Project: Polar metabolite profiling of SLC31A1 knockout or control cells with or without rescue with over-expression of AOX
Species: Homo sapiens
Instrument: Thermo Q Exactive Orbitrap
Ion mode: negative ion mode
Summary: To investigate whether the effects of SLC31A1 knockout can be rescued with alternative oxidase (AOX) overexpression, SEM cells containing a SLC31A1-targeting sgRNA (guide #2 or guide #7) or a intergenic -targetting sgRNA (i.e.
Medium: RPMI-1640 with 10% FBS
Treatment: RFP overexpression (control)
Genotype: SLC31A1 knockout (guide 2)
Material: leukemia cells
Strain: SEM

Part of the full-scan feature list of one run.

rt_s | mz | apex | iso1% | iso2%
453 | 405.048 | 7.8e4 | - | -
455 | 86.025 | 2.5e5 | - | -
455 | 189.052 | 2.3e5 | - | -
455 | 219.176 | 2.2e5 | - | -
455 | 96.977 | 1.5e5 | - | -
455 | 151.996 | 1.2e5 | - | -
455 | 96.009 | 1.1e5 | - | -
455 | 202.044 | 1.0e5 | - | -
455 | 157.087 | 9.2e4 | - | -
455 | 293.069 | 7.3e4 | - | -
456 | 433.081 | 1.2e6 | 19 | 13
456 | 419.086 | 1.9e5 | - | -
456 | 272.089 | 1.2e5 | - | -
456 | 381.049 | 8.3e5 | - | -
456 | 362.042 | 5.2e5 | - | -
456 | 276.041 | 4.0e5 | - | -
456 | 378.050 | 3.1e5 | 19 | 63
456 | 495.080 | 2.2e5 | 15 | -
456 | 449.075 | 1.8e5 | - | -
456 | 380.065 | 1.8e5 | - | -
456 | 333.083 | 1.5e5 | - | -
456 | 377.053 | 1.4e5 | - | -
456 | 87.045 | 1.4e5 | - | -
456 | 351.075 | 1.4e5 | - | -
456 | 379.069 | 1.2e5 | - | -
456 | 362.080 | 1.2e5 | - | -
456 | 381.079 | 1.2e5 | - | -
456 | 388.089 | 8.9e4 | - | -
456 | 112.012 | 8.5e4 | - | -
456 | 391.052 | 8.5e4 | - | -
456 | 163.080 | 7.4e4 | - | -
458 | 391.089 | 6.3e5 | - | -
458 | 363.075 | 4.0e5 | - | -
458 | 432.084 | 3.1e5 | - | -
458 | 477.070 | 3.0e5 | - | -
458 | 375.058 | 1.7e5 | - | -
458 | 465.070 | 9.1e4 | - | -
458 | 191.056 | 4.0e5 | - | -
458 | 263.041 | 3.0e5 | - | -
458 | 419.083 | 3.0e5 | - | -
458 | 376.051 | 2.6e5 | - | -
458 | 153.067 | 1.6e5 | - | -
458 | 173.046 | 1.5e5 | - | -
458 | 237.125 | 1.5e5 | - | -
458 | 129.056 | 1.3e5 | - | -
458 | 162.969 | 1.2e5 | - | -
459 | 319.068 | 4.2e5 | - | -
459 | 459.100 | 1.3e5 | - | -
459 | 392.093 | 1.2e5 | 14 | -
459 | 262.018 | 1.1e5 | - | -
459 | 433.064 | 1.1e5 | - | -
459 | 354.012 | 7.8e4 | - | -
461 | 362.057 | 1.7e5 | - | -
461 | 335.077 | 1.0e5 | - | -
461 | 249.062 | 6.0e5 | 15 | -
461 | 160.992 | 5.4e5 | - | -
461 | 112.988 | 4.8e5 | - | -
461 | 362.054 | 4.4e5 | - | -
461 | 287.053 | 4.0e5 | 13 | -
461 | 91.022 | 3.7e5 | - | -
461 | 110.025 | 3.1e5 | - | -
461 | 327.048 | 2.7e5 | - | -
461 | 111.020 | 2.2e5 | - | -
461 | 395.065 | 1.5e5 | - | -
461 | 255.063 | 1.2e5 | - | -
461 | 345.028 | 1.2e5 | - | -
461 | 361.058 | 1.2e5 | - | -
461 | 476.073 | 1.2e5 | - | -
461 | 204.052 | 1.2e5 | - | -
461 | 417.068 | 1.1e5 | - | -
461 | 273.061 | 1.1e5 | - | -
461 | 192.040 | 1.1e5 | - | -
461 | 132.019 | 8.8e4 | - | -
461 | 421.080 | 8.6e4 | - | -
461 | 397.009 | 8.3e4 | - | -
461 | 170.046 | 8.1e4 | - | -
461 | 125.002 | 7.9e4 | - | -
462 | 223.046 | 2.9e5 | - | -
462 | 349.015 | 2.5e5 | 11 | -
462 | 283.068 | 2.1e5 | - | -
462 | 71.014 | 6.5e5 | - | -
462 | 389.074 | 6.2e5 | 19 | -
462 | 353.009 | 4.1e5 | - | -
462 | 295.068 | 2.6e5 | - | -
462 | 353.037 | 1.4e5 | - | -
462 | 382.052 | 1.3e5 | - | -
462 | 171.103 | 1.2e5 | - | -
462 | 156.001 | 1.1e5 | - | -
462 | 478.073 | 1.1e5 | - | -
462 | 402.992 | 1.0e5 | - | -
462 | 205.036 | 9.7e4 | - | -
462 | 475.055 | 9.5e4 | - | -
462 | 447.078 | 9.5e4 | - | -
462 | 171.067 | 8.7e4 | - | -
462 | 157.014 | 8.7e4 | - | -
462 | 366.971 | 8.6e4 | - | -
462 | 230.987 | 8.0e4 | - | -
462 | 185.112 | 8.0e4 | - | -
462 | 335.208 | 7.6e4 | - | -
464 | 305.024 | 1.2e5 | - | -
464 | 258.023 | 1.3e5 | - | -
464 | 135.986 | 7.5e4 | - | -
465 | 425.095 | 2.9e5 | 18 | -
465 | 266.999 | 1.7e5 | - | -
465 | 247.063 | 1.6e5 | - | -
465 | 372.079 | 1.5e5 | - | -
465 | 352.058 | 1.3e5 | - | -
465 | 339.057 | 1.2e5 | - | -
465 | 397.063 | 1.2e5 | - | -
465 | 535.054 | 1.1e5 | - | -
465 | 112.999 | 1.1e5 | - | -
465 | 128.983 | 1.0e5 | - | -
465 | 170.010 | 9.7e4 | - | -
465 | 275.022 | 9.0e4 | - | -
465 | 152.996 | 8.4e4 | - | -
465 | 99.020 | 7.6e4 | - | -
467 | 366.073 | 7.4e5 | - | -
467 | 267.072 | 2.3e5 | - | -
467 | 349.040 | 1.4e6 | 18 | -
467 | 291.053 | 9.5e5 | - | -
467 | 446.991 | 6.0e5 | 20 | 13
467 | 189.004 | 3.2e5 | - | -
467 | 163.009 | 2.8e5 | - | -
467 | 290.057 | 2.2e5 | - | -
467 | 441.090 | 1.4e5 | - | -
467 | 365.084 | 1.4e5 | - | -
467 | 116.983 | 1.3e5 | - | -
467 | 163.043 | 1.2e5 | - | -
467 | 83.762 | 1.1e5 | - | -
467 | 383.084 | 1.1e5 | - | -
467 | 423.079 | 9.8e4 | - | -
467 | 142.051 | 9.8e4 | - | -
468 | 201.052 | 9.4e5 | - | -
468 | 515.035 | 4.4e5 | - | -
468 | 167.021 | 4.1e5 | - | -
468 | 220.984 | 2.2e5 | - | -
468 | 365.014 | 2.1e5 | 9 | -
468 | 127.021 | 1.4e5 | - | -
468 | 231.032 | 1.3e5 | - | -
468 | 394.009 | 1.2e5 | - | -
468 | 85.009 | 1.1e5 | - | -
468 | 280.984 | 9.4e4 | - | -
468 | 371.011 | 9.2e4 | - | -
468 | 543.031 | 8.0e4 | - | -
470 | 185.010 | 1.2e6 | - | -
470 | 228.994 | 9.2e5 | - | -
470 | 211.002 | 8.5e5 | - | -
470 | 354.069 | 3.1e5 | - | -
470 | 124.988 | 2.8e5 | - | -
470 | 370.017 | 2.7e5 | - | -
470 | 365.073 | 1.4e5 | - | -
470 | 381.067 | 1.4e5 | - | -
470 | 368.089 | 1.2e5 | - | -
470 | 349.058 | 1.2e5 | - | -
470 | 222.981 | 1.1e5 | - | -
470 | 449.007 | 1.1e5 | - | -
470 | 393.068 | 1.0e5 | - | -
470 | 436.081 | 7.9e4 | - | -
471 | 263.058 | 1.1e6 | 4 | -
471 | 219.051 | 9.3e5 | - | -
471 | 249.043 | 4.9e5 | - | -
471 | 369.086 | 4.0e5 | - | -
471 | 371.030 | 3.4e5 | - | -
471 | 418.996 | 3.4e5 | 23 | -
471 | 293.069 | 3.1e5 | - | -
471 | 160.025 | 2.0e5 | - | -
471 | 292.068 | 2.0e5 | - | -
471 | 321.064 | 1.4e5 | - | -
471 | 381.080 | 1.3e5 | - | -
471 | 248.047 | 1.3e5 | - | -
471 | 516.038 | 1.2e5 | - | -
471 | 325.060 | 1.1e5 | - | -
471 | 237.062 | 1.0e5 | - | -
471 | 260.050 | 9.6e4 | - | -
471 | 443.104 | 9.5e4 | - | -
471 | 562.069 | 9.3e4 | - | -
471 | 346.086 | 8.2e4 | - | -
471 | 343.068 | 7.4e4 | - | -
473 | 341.019 | 1.5e6 | 8 | -
473 | 329.073 | 1.2e6 | 15 | -
473 | 338.078 | 5.8e5 | - | -
473 | 487.040 | 5.1e5 | 34 | -
473 | 299.062 | 1.6e6 | - | -
473 | 163.032 | 1.5e6 | - | -
473 | 343.035 | 3.0e5 | - | -
473 | 248.078 | 1.8e5 | - | -
473 | 322.994 | 1.8e5 | - | -
473 | 421.013 | 9.5e4 | - | -
473 | 250.065 | 9.1e4 | - | -
474 | 271.067 | 1.5e6 | - | -
474 | 71.014 | 1.3e6 | - | -
474 | 316.991 | 7.6e5 | 15 | 6
474 | 133.014 | 4.6e5 | - | -
474 | 323.009 | 4.6e5 | - | -
474 | 459.045 | 3.5e5 | - | -
474 | 127.999 | 3.2e5 | - | -
474 | 361.078 | 3.1e5 | - | -
474 | 101.004 | 2.8e5 | - | -
474 | 431.051 | 2.0e5 | - | -
474 | 351.056 | 1.9e5 | - | -
474 | 460.049 | 1.8e5 | - | -
474 | 247.027 | 1.6e5 | - | -
474 | 325.024 | 1.2e5 | - | -
474 | 463.109 | 1.2e5 | - | -
474 | 331.089 | 1.0e5 | - | -
476 | 313.024 | 1.4e6 | 8 | 15
476 | 295.013 | 2.8e5 | - | -
476 | 229.987 | 1.6e6 | 14 | -
476 | 152.989 | 1.5e6 | - | -
476 | 321.046 | 1.2e6 | - | -
476 | 276.988 | 1.1e6 | - | -
476 | 154.999 | 9.3e5 | - | -
476 | 260.993 | 6.9e5 | - | -
476 | 192.989 | 5.7e5 | - | -
476 | 350.976 | 4.8e5 | - | -
476 | 197.808 | 4.7e5 | - | -
476 | 275.013 | 4.2e5 | - | -
476 | 426.938 | 4.0e5 | - | -
476 | 362.994 | 3.0e5 | - | -
476 | 357.068 | 2.9e5 | - | -
476 | 586.994 | 2.4e5 | - | -
476 | 391.001 | 1.9e5 | - | -
476 | 294.054 | 1.3e5 | - | -
476 | 507.013 | 1.2e5 | - | -
476 | 269.031 | 1.2e5 | - | -
476 | 246.059 | 1.1e5 | - | -
477 | 249.025 | 1.4e6 | 11 | -
477 | 226.013 | 8.6e5 | - | -
477 | 154.015 | 8.3e5 | - | -
477 | 410.104 | 2.1e5 | - | -
477 | 283.046 | 2.0e5 | - | -
477 | 408.086 | 1.7e5 | - | -
477 | 317.052 | 1.4e5 | - | -
477 | 387.057 | 1.3e5 | - | -
477 | 405.086 | 1.3e5 | - | -
477 | 225.041 | 1.2e5 | - | -
479 | 311.063 | 1.3e6 | - | -
479 | 310.050 | 1.2e6 | - | -
479 | 210.983 | 5.6e5 | - | -
479 | 158.994 | 3.8e5 | - | -
479 | 315.057 | 2.5e5 | - | -
479 | 377.035 | 2.0e5 | - | -
479 | 403.556 | 2.0e5 | - | -
479 | 467.106 | 1.2e5 | - | -
480 | 149.046 | 4.8e5 | - | -
480 | 183.007 | 3.9e5 | - | -
480 | 228.000 | 2.6e5 | - | -
480 | 273.073 | 2.5e5 | - | -
480 | 319.031 | 1.9e5 | - | -
480 | 437.073 | 1.9e5 | - | -
480 | 292.087 | 1.5e5 | - | -
480 | 297.047 | 1.4e5 | - | -
481 | 405.030 | 1.1e5 | - | -
481 | 513.026 | 8.8e4 | - | -
481 | 562.958 | 8.3e4 | - | -
481 | 453.090 | 7.5e4 | - | -
482 | 214.997 | 8.4e5 | - | -
482 | 371.047 | 4.5e5 | - | -
482 | 200.020 | 3.7e5 | - | -
482 | 228.010 | 3.0e5 | - | -
482 | 72.993 | 3.0e5 | - | -
482 | 339.057 | 2.8e5 | - | -
482 | 351.094 | 2.4e5 | - | -
482 | 381.031 | 2.2e5 | - | -
482 | 578.950 | 1.9e5 | - | -
482 | 393.047 | 1.4e5 | - | -
482 | 342.044 | 1.4e5 | - | -
483 | 383.047 | 1.6e6 | 18 | -
483 | 365.054 | 1.5e6 | 9 | -
483 | 85.030 | 1.1e6 | - | -
483 | 118.051 | 9.7e5 | - | -
483 | 140.983 | 7.1e5 | - | -
483 | 288.041 | 6.0e5 | - | -
483 | 112.988 | 5.5e5 | - | -
483 | 86.001 | 5.0e5 | - | -
483 | 364.058 | 4.5e5 | - | -
483 | 305.016 | 4.0e5 | - | -
483 | 390.037 | 3.6e5 | - | -
483 | 311.052 | 2.7e5 | - | -
483 | 343.052 | 2.4e5 | - | -
483 | 379.070 | 2.3e5 | - | -
483 | 348.058 | 2.2e5 | - | -
483 | 230.067 | 2.0e5 | - | -
483 | 395.084 | 1.9e5 | - | -
483 | 469.030 | 1.8e5 | 17 | -
483 | 333.064 | 1.8e5 | - | -
483 | 404.044 | 1.7e5 | - | -
483 | 312.065 | 1.5e5 | - | -
483 | 275.014 | 1.5e5 | - | -
483 | 72.017 | 1.4e5 | - | -
484 | 362.041 | 7.8e5 | - | -
484 | 345.028 | 5.1e5 | 10 | -
484 | 323.044 | 4.6e5 | 31 | -
484 | 441.035 | 1.3e5 | - | -
484 | 497.025 | 1.3e5 | - | -
484 | 409.044 | 7.6e4 | - | -
485 | 291.084 | 8.9e5 | - | -
485 | 202.973 | 2.7e5 | - | -
485 | 331.029 | 2.5e5 | - | -
485 | 248.974 | 2.4e5 | - | -
485 | 374.082 | 2.2e5 | - | -
485 | 256.237 | 2.1e5 | - | -
485 | 403.062 | 1.8e5 | - | -
485 | 380.092 | 1.6e5 | - | -
486 | 160.025 | 1.2e6 | - | -
486 | 299.022 | 3.6e5 | - | -
486 | 285.026 | 3.1e5 | - | -
486 | 395.065 | 2.7e5 | - | -
486 | 262.057 | 2.4e5 | - | -
486 | 316.037 | 2.3e5 | - | -
486 | 325.042 | 2.1e5 | - | -
486 | 309.083 | 1.6e5 | - | -
486 | 277.944 | 1.5e5 | - | -
486 | 344.979 | 1.3e5 | - | -
486 | 316.068 | 1.1e5 | - | -
488 | 235.046 | 8.1e5 | - | -
488 | 100.040 | 4.3e5 | - | -
488 | 319.049 | 4.1e5 | - | -
488 | 174.013 | 3.8e5 | - | -
488 | 323.080 | 2.8e5 | - | -
488 | 358.040 | 2.4e5 | - | -
488 | 246.023 | 2.4e5 | - | -
488 | 322.048 | 2.1e5 | - | -
488 | 229.036 | 2.1e5 | - | -
488 | 362.053 | 2.0e5 | - | -
488 | 114.056 | 1.8e5 | - | -
488 | 325.079 | 1.8e5 | - | -
488 | 344.030 | 1.6e5 | - | -
488 | 321.082 | 1.5e5 | - | -
488 | 248.078 | 1.4e5 | - | -
488 | 350.042 | 1.4e5 | - | -
488 | 353.009 | 1.3e5 | - | -
488 | 297.024 | 1.1e5 | - | -
488 | 477.069 | 1.0e5 | - | -
488 | 447.058 | 9.9e4 | - | -
488 | 323.008 | 9.7e4 | - | -
488 | 304.068 | 8.8e4 | - | -
489 | 317.033 | 7.0e5 | - | -
489 | 375.999 | 1.3e5 | - | -
489 | 373.079 | 8.8e5 | - | -
489 | 112.988 | 6.0e5 | - | -
489 | 353.054 | 4.5e5 | 27 | -
489 | 364.041 | 4.3e5 | - | -
489 | 334.059 | 4.3e5 | - | -
489 | 405.067 | 4.0e5 | - | -
489 | 234.062 | 3.2e5 | - | -
489 | 320.063 | 2.9e5 | - | -
489 | 379.034 | 2.5e5 | - | -
489 | 144.002 | 2.3e5 | - | -
489 | 222.992 | 2.0e5 | - | -
489 | 381.050 | 1.8e5 | - | -
489 | 226.018 | 1.7e5 | - | -
489 | 366.074 | 1.6e5 | - | -
489 | 361.059 | 1.5e5 | - | -
489 | 237.125 | 1.5e5 | - | -
489 | 286.919 | 1.4e5 | - | -
489 | 248.049 | 1.3e5 | - | -
489 | 305.033 | 1.2e5 | - | -
489 | 326.074 | 1.2e5 | - | -
489 | 247.995 | 1.2e5 | - | -
489 | 564.954 | 1.1e5 | - | -
489 | 506.982 | 1.1e5 | 17 | -
489 | 467.085 | 1.1e5 | - | -
489 | 287.054 | 8.5e4 | - | -
489 | 441.089 | 8.4e4 | - | -
491 | 163.018 | 3.3e5 | - | -
491 | 351.038 | 3.0e5 | - | -
491 | 363.094 | 2.7e5 | - | -
491 | 148.994 | 2.5e5 | - | -
491 | 267.072 | 2.5e5 | - | -
491 | 134.046 | 1.8e5 | - | -
491 | 664.120 | 1.7e5 | 20 | -
491 | 405.085 | 1.6e5 | - | -
491 | 515.089 | 1.4e5 | - | -
491 | 407.063 | 1.3e5 | - | -
491 | 377.035 | 1.2e5 | - | -
491 | 381.990 | 1.2e5 | - | -
491 | 308.981 | 1.1e5 | - | -
491 | 433.063 | 1.1e5 | - | -
491 | 286.057 | 1.0e5 | - | -
491 | 387.057 | 1.0e5 | - | -
491 | 315.057 | 9.8e4 | - | -
491 | 229.959 | 9.1e4 | - | -
491 | 419.064 | 9.1e4 | - | -
491 | 353.090 | 8.8e4 | - | -
491 | 318.066 | 8.7e4 | - | -
491 | 245.078 | 8.7e4 | - | -
491 | 233.056 | 8.6e4 | - | -
491 | 250.065 | 8.4e4 | - | -
491 | 371.067 | 8.3e4 | - | -
492 | 305.052 | 1.2e6 | - | -
492 | 201.041 | 5.8e5 | - | -
492 | 116.035 | 2.2e5 | - | -
492 | 189.041 | 2.2e5 | - | -
492 | 307.031 | 2.0e5 | - | -
492 | 349.040 | 1.9e5 | - | -
492 | 423.079 | 1.5e5 | - | -
492 | 302.052 | 1.4e5 | - | -
492 | 319.079 | 1.3e5 | - | -
492 | 350.055 | 1.3e5 | - | -
